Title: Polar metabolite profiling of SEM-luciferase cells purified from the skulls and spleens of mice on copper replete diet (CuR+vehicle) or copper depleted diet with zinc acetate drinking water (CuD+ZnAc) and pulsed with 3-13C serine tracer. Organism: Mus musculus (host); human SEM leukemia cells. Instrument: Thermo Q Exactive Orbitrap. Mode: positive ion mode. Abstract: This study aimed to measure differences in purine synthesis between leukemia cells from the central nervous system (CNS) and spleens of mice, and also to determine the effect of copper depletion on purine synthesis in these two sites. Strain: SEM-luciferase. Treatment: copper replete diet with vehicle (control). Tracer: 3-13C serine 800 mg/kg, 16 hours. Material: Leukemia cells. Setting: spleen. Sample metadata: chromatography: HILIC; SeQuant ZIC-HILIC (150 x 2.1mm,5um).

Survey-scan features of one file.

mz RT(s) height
141.065 483 6.5e5
97.076 483 3.4e5
166.085 483 2.8e5
543.942 483 2.7e5
382.058 483 2.7e5
173.091 483 2.6e5
85.076 483 1.6e5
283.049 483 1.4e5
170.057 485 6.5e5
126.059 485 5.2e5
583.081 485 4.5e5
598.064 485 4.2e5
524.017 485 4.0e5
708.097 485 3.9e5
163.977 485 3.8e5
130.088 485 3.3e5
464.007 485 2.8e5
723.080 485 2.6e5
396.177 485 2.0e5
135.101 485 2.0e5
322.063 485 1.9e5
204.096 485 1.7e5
324.009 486 7.7e5
582.556 486 6.8e5
914.118 486 6.6e5
85.047 486 5.3e5
333.091 486 5.2e5
126.014 486 4.9e5
147.086 486 4.8e5
126.029 486 4.0e5
189.030 486 3.4e5
126.010 486 2.5e5
156.080 486 2.2e5
707.573 486 2.2e5
71.938 486 2.1e5
324.021 486 2.1e5
102.074 486 1.8e5
130.039 486 1.7e5
458.074 487 8.5e5
521.960 487 8.3e5
520.050 487 7.0e5
751.063 487 6.5e5
525.009 487 6.1e5
203.065 487 6.0e5
149.999 487 4.2e5
560.045 487 3.8e5
314.020 487 3.1e5
80.964 487 2.7e5
289.002 487 2.6e5
554.046 487 2.6e5
326.006 487 2.3e5
399.995 487 2.3e5
138.091 487 2.3e5
254.102 487 1.9e5
333.051 488 7.4e5
646.974 488 5.1e5
324.078 488 4.0e5
388.014 488 3.7e5
138.054 488 2.2e5
294.072 488 2.1e5
585.520 488 2.0e5
333.032 488 1.5e5
127.018 489 8.2e5
332.547 489 7.9e5
397.998 489 7.7e5
232.077 489 6.7e5
387.016 489 6.5e5
538.987 489 5.9e5
645.064 489 5.5e5
518.059 489 5.5e5
73.790 489 5.3e5
824.062 489 5.3e5
73.788 489 4.7e5
535.054 489 4.6e5
518.028 489 4.3e5
393.061 489 3.5e5
89.107 489 3.2e5
789.589 489 3.1e5
876.080 489 3.1e5
185.058 489 2.2e5
139.050 489 2.2e5
71.938 489 2.2e5
252.028 489 2.1e5
325.011 489 1.5e5
274.095 489 1.5e5
476.041 490 4.4e5
169.043 490 3.0e5
292.104 490 3.0e5
168.051 490 2.8e5
522.963 490 2.0e5
625.049 490 2.0e5
324.515 490 1.8e5
302.042 490 1.6e5
147.084 491 8.1e5
147.028 491 6.2e5
233.072 491 5.8e5
427.043 491 4.6e5
365.031 491 4.2e5
130.009 491 3.5e5
126.030 491 3.4e5
147.064 491 2.7e5
542.033 491 2.6e5
131.046 493 5.4e5
611.053 493 3.1e5
428.114 493 2.6e5
168.157 493 2.2e5
552.066 494 3.6e5
229.114 494 3.1e5
142.021 494 2.9e5
149.076 494 2.7e5
220.078 494 2.3e5
239.134 494 1.9e5
214.069 494 1.5e5
352.043 494 1.4e5
449.011 495 5.7e5
124.058 495 3.7e5
316.046 495 3.1e5
97.028 495 2.0e5
490.503 495 1.2e5
178.042 496 8.4e5
386.073 496 4.7e5
113.023 496 4.6e5
237.001 496 4.3e5
210.059 496 4.3e5
129.065 496 4.0e5
413.984 496 3.6e5
387.517 496 3.5e5
370.079 496 2.6e5
388.992 496 2.6e5
337.060 496 2.4e5
117.102 496 2.3e5
280.093 496 2.2e5
248.070 496 2.0e5
186.075 496 1.9e5
391.027 496 1.6e5
400.284 496 1.5e5
83.270 496 1.3e5
351.039 497 6.4e5
106.086 497 5.6e5
105.113 497 4.5e5
276.062 497 3.2e5
112.050 497 2.6e5
333.098 497 2.3e5
85.052 497 1.9e5
266.080 497 1.7e5
193.158 497 1.6e5
206.064 498 5.2e5
360.133 498 5.0e5
147.124 498 4.5e5
111.007 498 2.9e5
104.116 498 2.8e5
218.063 498 2.6e5
313.000 498 2.3e5
179.063 498 2.2e5
420.296 499 1.6e5
104.111 501 8.6e5
130.045 501 7.9e5
190.118 501 4.6e5
486.042 501 4.3e5
154.049 501 2.7e5
159.156 501 1.9e5
104.097 501 1.3e5
105.104 502 7.6e5
189.086 502 5.9e5
276.989 502 5.6e5
104.135 502 4.7e5
146.044 502 3.2e5
255.010 502 3.0e5
344.049 502 2.7e5
553.965 502 2.4e5
307.054 502 2.2e5
746.572 502 1.9e5
240.030 502 1.8e5
337.017 502 1.7e5
650.434 502 1.6e5
137.045 502 1.6e5
207.046 502 1.6e5
444.109 502 1.5e5
339.329 503 8.4e5
398.991 503 6.5e5
377.068 503 5.5e5
319.049 503 4.3e5
118.049 503 3.8e5
159.028 503 3.7e5
198.052 503 3.5e5
253.085 503 2.8e5
375.034 503 2.7e5
210.078 503 2.5e5
258.116 503 2.1e5
136.112 503 1.4e5
211.167 503 1.4e5
323.131 504 4.9e5
377.009 504 3.7e5
291.059 504 3.5e5
314.096 504 2.5e5
235.629 504 2.2e5
275.023 504 2.1e5
312.103 504 2.1e5
104.115 504 2.1e5
204.085 504 2.0e5
